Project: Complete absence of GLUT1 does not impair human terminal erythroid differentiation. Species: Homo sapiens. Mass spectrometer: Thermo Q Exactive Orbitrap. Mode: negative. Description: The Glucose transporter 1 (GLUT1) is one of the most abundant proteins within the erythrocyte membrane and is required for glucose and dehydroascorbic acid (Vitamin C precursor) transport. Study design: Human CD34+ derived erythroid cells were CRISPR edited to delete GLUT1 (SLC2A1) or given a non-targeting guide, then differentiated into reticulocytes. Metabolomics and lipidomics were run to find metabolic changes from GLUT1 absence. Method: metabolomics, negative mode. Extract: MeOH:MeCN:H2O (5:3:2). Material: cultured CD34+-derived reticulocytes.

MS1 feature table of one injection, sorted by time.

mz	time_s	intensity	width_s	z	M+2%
445.0846	17	1.1e3	9	-	-
159.9381	17	1.7e3	5	-	-
362.8913	17	1.2e3	4	-	-
136.8975	17	1.2e3	5	-	-
138.0183	18	7.7e3	5	-	-
196.9349	18	1.7e3	18	-	-
135.0492	18	1.2e3	8	-	-
96.9681	18	1.9e4	13	-	-
146.9955	18	1.9e3	11	-	-
163.0219	18	1.2e3	7	-	-
220.9358	19	1.4e3	11	-	-
505.9878	19	1.3e3	5	-	-
155.0450	19	1.6e3	10	-	-
99.0436	19	1.1e3	5	-	-
507.1210	20	3.1e3	17	-	-
250.1447	20	1.6e3	12	-	-
139.9093	20	1.4e3	5	-	-
151.8886	20	1.2e3	6	-	-
326.8778	20	1.8e3	11	-	-
161.8929	21	7.1e3	19	-	-
180.9651	21	1.6e3	8	-	-
144.0735	21	1.3e3	19	-	-
258.9422	21	1.3e3	13	-	-
171.0653	21	1.8e3	15	-	-
156.9897	21	1.5e3	12	-	-
163.0026	21	1.3e3	8	-	-
109.0280	21	1.3e3	12	-	-
212.8488	22	2.2e3	5	-	-
138.9863	22	1.6e3	6	-	-
216.0542	22	1.4e3	18	-	-
158.9774	22	1.1e4	22	-	-
118.9254	22	5.8e3	4	-	-
164.9771	22	2.7e3	10	-	-
83.0487	22	1.8e3	15	-	-
168.9720	22	1.7e3	12	-	-
241.1807	22	1.7e3	21	-	-
805.1055	22	1.4e3	6	-	-
261.0254	22	1.4e3	9	-	-
731.1771	22	1.4e3	8	-	-
346.0560	22	1.4e3	4	-	-
139.0020	22	1.2e3	13	-	-
210.8481	22	1.2e3	11	-	-
272.9010	22	1.1e3	5	-	-
655.1591	23	2.2e3	12	-	-
138.8888	23	1.7e3	14	-	-
266.8620	23	1.6e3	9	-	-
505.0519	23	1.2e3	5	-	-
230.0455	23	1.7e3	8	-	-
200.1730	23	1.7e3	8	-	-
141.0544	23	1.7e3	7	-	-
186.0632	23	1.4e3	16	-	-
100.0025	24	3.3e3	28	-	-
159.9782	24	2.0e3	16	-	-
156.9421	24	1.9e3	18	-	-
113.9875	24	1.7e3	24	-	-
150.9466	24	1.6e3	7	-	-
172.8887	24	1.5e3	17	-	-
351.2028	24	1.5e3	20	-	-
156.9638	24	1.4e3	11	-	-
113.0593	24	1.3e3	11	-	-
817.1579	24	1.3e3	9	-	-
246.8904	24	1.2e3	4	-	-
225.1856	24	1.2e3	5	-	-
208.0973	24	1.1e3	3	-	-
152.0341	24	1.1e3	4	-	-
84.9891	24	2.4e4	8	-	-
213.0551	24	2.0e3	12	-	-
160.0146	24	1.5e3	12	-	-
298.0467	24	1.4e3	4	-	-
199.0067	24	1.2e3	4	-	-
134.9718	25	1.0e4	8	-	-
146.9600	25	6.3e3	16	-	-
231.0214	25	1.9e3	15	-	-
368.8934	25	1.7e3	3	-	-
140.9844	25	1.7e3	7	-	-
97.0280	25	1.5e3	7	-	-
116.0784	25	1.5e3	8	-	-
125.0342	25	1.9e3	9	-	-
581.1401	25	1.7e3	5	-	-
241.0623	25	1.6e3	2	-	-
131.0156	25	1.4e3	19	-	-
314.9687	25	1.2e3	6	-	-
668.1422	25	1.2e3	10	-	-
150.8883	26	9.5e3	10	-	-
90.9321	26	1.6e3	14	-	-
151.0501	26	1.6e3	5	-	-
326.9088	26	1.5e3	5	-	-
266.9414	26	1.3e3	8	-	-
247.1702	26	1.1e3	3	-	-
84.9891	26	2.2e4	4	-	-
272.8832	26	1.8e3	12	-	-
157.9200	26	1.4e3	5	-	-
97.0392	26	1.3e3	7	-	-
168.9983	26	1.1e3	5	-	-
162.9669	27	9.4e3	18	-	-
304.9641	27	2.1e3	7	-	-
159.9380	27	2.1e3	7	-	-
125.0230	27	1.8e3	10	-	-
200.8885	27	1.7e3	2	-	-
201.1125	27	1.6e3	9	-	-
224.9334	27	1.3e3	5	-	-
209.8491	27	1.2e3	5	-	-
126.0547	27	1.1e3	2	-	-
174.9552	27	9.1e3	21	-	-
160.9344	27	5.1e3	19	-	-
129.0030	27	2.9e3	6	-	-
157.0107	27	2.7e3	9	-	-
188.0095	27	1.7e3	3	-	-
111.0437	27	1.5e3	19	-	-
747.1366	27	1.4e3	11	-	-
508.1216	27	1.3e3	5	-	-
145.9988	27	1.1e3	5	-	-
122.0233	28	8.6e3	12	-	-
109.0392	28	7.0e3	17	-	-
132.9221	28	5.0e3	10	-	-
152.8854	28	4.0e3	3	-	-
87.0184	28	3.4e3	9	-	-
194.9878	28	2.2e3	17	-	-
126.9036	28	2.2e3	16	-	-
240.0636	28	2.1e3	3	-	-
178.8579	28	2.0e3	10	-	-
445.0848	28	1.6e3	4	-	-
153.0909	28	1.6e3	11	-	-
176.8866	28	1.5e3	4	-	-
140.9847	28	1.5e3	3	-	-
146.9953	28	1.3e3	4	-	-
181.0708	28	1.2e3	6	-	-
198.9309	28	1.2e3	4	-	-
110.0345	28	1.1e3	5	-	-
167.0190	29	1.8e3	6	-	-
177.8590	29	1.5e3	13	-	-
201.0761	29	1.1e3	6	-	-
110.0220	29	6.5e3	3	-	-
364.0262	30	5.3e4	2	-	-
216.8531	30	1.5e4	2	-	-
216.0170	30	4.6e3	3	-	-
217.8532	30	4.3e3	2	-	-
177.9848	30	2.5e3	5	-	-
663.1142	30	4.0e4	2	1	-
308.9157	30	3.1e4	2	-	-
326.0603	30	1.7e4	2	-	-
629.9861	30	1.6e4	2	-	-
601.0090	30	1.6e4	3	-	-
444.0694	30	1.5e4	2	-	-
641.1314	30	1.4e4	3	-	-
311.0496	30	9.9e3	2	-	-
358.0181	30	9.8e3	2	-	-
849.0392	30	8.6e3	2	-	-
574.8756	30	7.6e3	2	-	-
438.9138	30	4.7e3	2	-	-
110.0231	31	5.7e4	6	-	-
360.9707	31	4.5e4	3	-	-
322.0665	31	3.6e4	6	1	-
284.0409	31	2.5e4	6	-	-
346.8665	31	2.3e4	3	-	-
682.0404	31	1.5e4	2	-	-
592.0194	31	1.2e4	3	-	-
324.9184	31	8.8e3	3	-	-
302.9076	31	7.3e3	3	-	-
390.1153	31	4.6e3	2	-	-
552.8934	31	4.6e4	3	-	-
660.0584	31	2.0e4	3	1	-
438.0821	31	1.9e4	3	-	-
626.9304	31	1.4e4	3	-	-
184.9538	31	1.3e4	3	-	-
688.0461	31	1.3e4	3	-	-
793.9294	31	1.2e4	3	-	-
219.0110	31	9.6e3	3	-	-
213.0010	31	9.3e3	2	-	-
168.9780	31	9.0e3	3	-	-
396.4547	31	9.0e3	3	-	-
573.9632	31	8.0e3	2	-	-
596.0860	31	7.4e3	2	-	-
827.0580	31	6.2e3	2	-	-
346.9422	31	5.3e3	2	-	-
604.9477	31	6.8e4	3	1	-
246.9409	31	6.5e4	5	-	-
284.9107	31	5.4e4	3	1	-
159.5263	31	4.7e4	5	2	-
402.0452	31	4.3e4	2	-	-
771.9474	31	4.2e4	3	1	-
877.1038	31	4.1e4	2	1	20
388.9443	31	3.9e4	6	-	-
172.0603	31	3.6e4	5	-	-
117.0177	31	3.1e4	2	-	-
620.0201	31	2.9e4	5	-	-
368.9991	31	2.9e4	4	-	-
540.9761	31	2.9e4	2	-	-
633.1267	31	2.7e4	2	-	-
384.9008	31	2.5e4	2	-	-
146.0444	31	2.3e4	3	-	-
380.0151	31	2.3e4	5	-	-
290.9670	31	2.1e4	5	-	-
488.0445	31	2.1e4	3	-	-
387.0347	31	1.6e4	3	-	-
266.9003	31	1.6e4	3	-	-
210.5393	31	1.5e4	2	-	-
561.9075	31	1.4e4	3	-	-
570.0372	31	1.2e4	2	-	-
472.9262	31	1.2e4	2	-	-
536.0684	31	1.2e4	3	-	-
587.9787	31	1.0e4	2	-	-
248.9343	31	8.8e3	2	-	-
440.0108	31	8.1e3	3	-	-
899.0851	31	8.0e3	2	-	-
461.0099	31	7.7e3	2	-	-
831.0070	31	7.4e3	2	-	-
764.0502	31	7.0e3	1	-	-
678.9838	31	7.0e3	2	-	-
202.9487	31	6.7e3	2	-	-
289.0097	31	6.5e3	3	-	-
845.9840	31	6.5e3	2	-	-
563.9032	31	6.4e3	2	-	-
528.9729	31	6.0e3	2	-	-
152.5334	31	5.5e3	2	-	-
230.5290	31	5.2e3	2	-	-
315.0754	31	4.4e3	22	-	-
199.1331	31	4.4e3	5	-	-
198.0398	31	4.3e3	3	-	-
433.1206	31	3.7e3	3	-	-
338.0662	32	5.1e4	5	-	-
709.1165	32	3.9e4	4	-	-
482.9608	32	3.5e4	5	1	-
306.0665	32	2.6e4	5	2	-
691.9809	32	2.5e4	2	-	-
628.0563	32	2.3e4	2	-	-
872.0341	32	2.1e4	2	-	-
436.9544	32	2.0e4	2	-	-
206.9668	32	1.8e4	3	-	-
594.0041	32	1.7e4	5	-	-
546.9632	32	1.2e4	2	-	-
432.9336	32	1.1e4	2	-	-
583.0174	32	1.1e4	2	-	-
175.0238	32	1.0e4	4	-	-
615.0132	32	1.0e4	3	-	-
338.0048	32	9.4e3	4	-	-
514.0381	32	9.2e3	4	-	-
292.9446	32	9.1e3	3	-	-
396.9937	32	8.7e3	4	-	-
296.9991	32	6.2e3	3	-	-
951.1389	32	5.8e3	2	-	-
462.1163	32	4.1e3	4	-	-
524.9811	32	7.0e4	3	1	-
194.9265	32	6.5e4	3	-	-
115.0750	32	2.3e4	12	-	-
580.0916	32	2.1e4	2	-	-
229.0460	32	2.1e4	5	-	-
128.5259	32	2.0e4	3	-	-
115.0386	32	2.0e4	27	-	-
372.9842	32	2.0e4	3	-	-
268.9158	32	2.0e4	2	-	-
158.0239	32	1.8e4	4	-	-
113.0229	32	1.6e4	5	-	-
91.0205	32	1.5e4	12	-	-
306.9606	32	1.1e4	2	-	-
137.5312	32	1.1e4	2	-	-
196.8844	32	8.7e3	2	-	-
284.9486	32	7.8e3	3	-	-
520.0541	32	7.1e3	2	-	-
281.4478	32	6.4e3	2	-	-
196.9224	32	5.9e3	2	-	-
96.0075	32	4.2e3	4	-	-
399.0458	33	4.8e4	4	-	-
386.9996	33	1.0e4	2	-	-
554.9918	33	7.9e3	2	-	-
88.0387	33	4.9e4	1	-	-
370.9783	33	2.7e4	4	-	-
122.9837	33	1.9e4	5	-	-
490.0589	33	1.5e4	2	-	-
386.0951	33	1.3e4	3	-	-
508.9862	33	7.0e3	2	-	-
112.9357	33	4.5e4	4	-	-
434.9496	33	4.1e4	3	-	-
130.0212	33	3.7e4	3	-	-
149.0080	33	3.6e4	3	-	-
354.9836	33	3.3e4	3	-	-
210.0277	33	3.3e4	4	-	-
445.0152	33	3.2e4	3	-	-
247.0566	33	3.2e4	3	-	-
318.0940	33	3.1e4	5	-	-
137.8905	33	2.7e4	3	-	-
340.9930	33	2.7e4	5	-	-
326.9790	33	2.1e4	3	-	-
243.0617	33	2.0e4	4	-	-
152.9850	33	1.5e4	2	-	-
149.0328	33	1.4e4	2	-	-
710.1196	33	1.3e4	3	-	-
364.0817	33	1.2e4	3	-	-
352.9679	33	1.2e4	3	-	-
284.9685	33	1.1e4	3	-	-
151.0387	33	9.7e3	5	-	-
72.0074	33	9.4e3	4	-	-
494.9710	33	8.4e3	3	-	-
98.9542	34	7.2e4	3	-	-
317.0574	34	6.4e4	4	-	-
566.0509	34	5.9e4	5	1	-
604.0696	34	5.4e4	4	-	-
199.0003	34	4.0e4	3	-	-
72.9914	34	3.4e4	3	-	-
236.0229	34	3.0e4	4	-	-
425.0805	34	2.9e4	3	-	-
308.9779	34	2.9e4	5	-	-
282.0200	34	2.9e4	2	-	-
447.0315	34	2.4e4	2	-	-
840.0446	34	1.9e4	3	-	-
599.0182	34	1.8e4	3	-	-
262.0413	34	1.4e4	2	-	-
138.0183	34	9.9e3	15	-	-
556.9240	34	9.9e3	3	-	-
79.9558	34	9.7e3	1	-	-
186.0398	34	9.2e3	2	-	-
384.9107	34	4.0e4	4	-	-
344.9174	34	2.4e4	4	-	-
186.9889	34	2.2e4	4	-	-
460.9058	34	1.9e4	2	-	-
521.9827	34	1.5e4	5	-	-
436.9660	34	5.1e4	2	-	-
282.9620	34	4.9e4	2	-	-
303.0944	34	4.4e4	2	-	-
103.0385	34	3.8e4	2	-	-
284.9779	34	3.2e4	2	-	-
130.9972	34	2.9e4	2	-	-
387.0099	34	1.9e4	2	-	-
588.0741	34	1.7e4	2	-	-
174.8597	34	1.5e4	2	-	-
205.0343	34	1.3e4	2	-	-
701.9420	34	1.2e4	1	-	-
174.0397	35	6.9e4	3	-	-
185.9880	35	6.2e4	4	-	-
326.9885	35	5.8e4	2	-	-
333.0590	35	5.4e4	2	-	-
178.9389	35	4.9e4	2	-	-
274.1042	35	4.6e4	2	-	-
387.1173	35	4.4e4	2	-	-
230.0065	35	4.0e4	2	-	-
585.0765	35	3.2e4	2	-	-
276.0833	35	3.1e4	2	-	-
250.0928	35	2.8e4	2	-	-
476.9581	35	2.5e4	2	-	-
138.9788	35	2.5e4	3	-	-
272.0537	35	2.2e4	2	-	-
234.0614	35	2.1e4	2	-	-
203.0664	35	1.9e4	2	-	-
178.8577	35	1.8e4	2	-	-
408.1078	35	1.6e4	5	-	-
280.4501	35	1.5e4	4	-	-
263.4749	35	1.5e4	5	-	-
334.8793	35	1.4e4	2	-	-
605.0724	35	1.3e4	4	-	-
244.0223	35	7.0e4	2	-	-
195.9752	35	5.6e4	2	-	-
523.0761	35	5.5e4	2	-	-
80.9617	35	5.3e4	2	-	-
193.9781	35	4.1e4	1	-	-
180.8585	35	3.5e4	3	-	-
178.8833	35	3.2e4	2	-	-
304.1147	35	3.1e4	1	-	-
450.1185	35	2.7e4	2	-	-
258.0616	35	1.9e4	2	-	-
460.1797	35	1.8e4	2	-	-
140.9745	35	6.1e4	1	-	-
181.0592	35	4.0e4	2	-	-
318.0762	35	3.2e4	1	-	-
211.9701	36	6.5e4	2	-	-
114.0181	36	5.5e4	4	-	-
167.8334	36	4.5e4	2	-	-
232.0821	36	3.9e4	2	-	-
448.0038	36	7.1e4	2	-	-
168.0267	36	6.3e4	2	-	-
75.0071	36	4.3e4	4	-	-
99.9241	36	4.0e4	3	-	-
189.0039	36	6.4e4	2	-	-
176.9090	36	6.2e4	2	-	-
272.0888	36	5.1e4	2	-	-
162.0185	36	4.8e4	3	-	-
302.8354	37	6.9e4	1	-	-
382.8800	37	6.6e4	2	-	-
377.0853	37	6.0e4	2	-	-
214.0479	37	5.9e4	3	-	-
320.8450	37	5.7e4	1	-	-
502.9988	37	7.1e4	1	-	-
436.9700	37	6.9e4	1	-	-
480.9513	37	6.6e4	2	-	-
422.9371	37	5.6e4	1	-	-
193.0642	37	5.1e4	2	-	-
125.0229	37	5.0e4	1	-	-
496.9257	37	5.0e4	1	-	-
392.9088	37	3.9e4	2	-	-
571.1082	37	3.5e4	3	-	-
298.8870	37	3.3e4	1	-	-
340.9162	37	3.2e4	1	-	-
450.9855	37	7.0e4	1	-	-
565.1036	37	6.8e4	1	-	-
403.0557	37	6.7e4	1	-	-
417.0712	37	6.6e4	1	-	-
461.0146	37	6.6e4	1	-	-
416.9533	37	6.0e4	5	-	-
379.0114	37	5.9e4	1	-	-
537.0719	37	5.8e4	2	-	-
134.0458	37	5.7e4	3	-	-
